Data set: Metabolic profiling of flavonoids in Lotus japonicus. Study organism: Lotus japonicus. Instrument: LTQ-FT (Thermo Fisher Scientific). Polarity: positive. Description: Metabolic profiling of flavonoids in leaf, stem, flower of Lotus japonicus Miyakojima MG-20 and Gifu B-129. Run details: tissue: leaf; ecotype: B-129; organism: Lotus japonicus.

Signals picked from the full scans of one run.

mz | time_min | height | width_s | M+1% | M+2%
399.615 | 31.90 | 2.2e4 | 7 | 32 | -
609.268 | 31.91 | 1.1e5 | 2 | 38 | -
380.031 | 31.93 | 7.8e4 | 3 | - | -
821.185 | 31.93 | 6.7e4 | 5 | - | -
774.404 | 31.93 | 3.2e4 | 8 | - | -
609.268 | 31.95 | 1.7e4 | 8 | - | -
540.609 | 31.96 | 3.8e4 | 3 | - | -
249.206 | 31.96 | 3.9e4 | 9 | - | -
266.232 | 31.98 | 3.3e4 | 7 | - | -
1139.599 | 32.00 | 6.0e4 | 4 | - | -
287.160 | 32.00 | 2.2e4 | 4 | - | -
475.217 | 32.09 | 2.2e4 | 13 | - | -
1119.679 | 32.10 | 3.5e4 | 5 | - | -
378.035 | 32.10 | 5.8e4 | 15 | - | -
919.250 | 32.10 | 1.8e4 | 8 | - | -
266.232 | 32.12 | 3.6e4 | 6 | - | -
557.197 | 32.14 | 4.1e4 | 8 | - | -
380.032 | 32.14 | 2.5e4 | 59 | - | -
757.218 | 32.14 | 2.2e4 | 13 | - | -
857.270 | 32.14 | 2.2e4 | 9 | 56 | -
266.232 | 32.18 | 3.0e4 | 3 | - | -
249.206 | 32.21 | 2.8e4 | 6 | - | -
864.216 | 32.23 | 3.6e4 | 8 | - | -
855.255 | 32.25 | 2.3e4 | 8 | 50 | -
260.113 | 32.29 | 4.2e4 | 6 | - | -
249.206 | 32.31 | 3.9e4 | 10 | - | -
1035.297 | 32.34 | 5.7e4 | 9 | 57 | 20
741.223 | 32.34 | 2.0e4 | 8 | - | -
1057.278 | 32.34 | 1.8e4 | 9 | - | -
376.038 | 32.35 | 5.7e4 | 14 | - | -
378.035 | 32.35 | 5.6e4 | 13 | - | -
810.388 | 32.36 | 7.0e4 | 4 | - | -
559.351 | 32.36 | 1.6e4 | 3 | - | -
266.232 | 32.37 | 3.4e4 | 12 | 13 | -
271.188 | 32.37 | 2.6e4 | 11 | - | -
635.254 | 32.40 | 3.0e4 | 9 | 30 | -
918.263 | 32.40 | 2.2e4 | 19 | - | -
896.281 | 32.46 | 3.0e4 | 23 | - | -
271.188 | 32.48 | 2.5e4 | 10 | - | -
207.161 | 32.49 | 9.7e4 | 5 | - | -
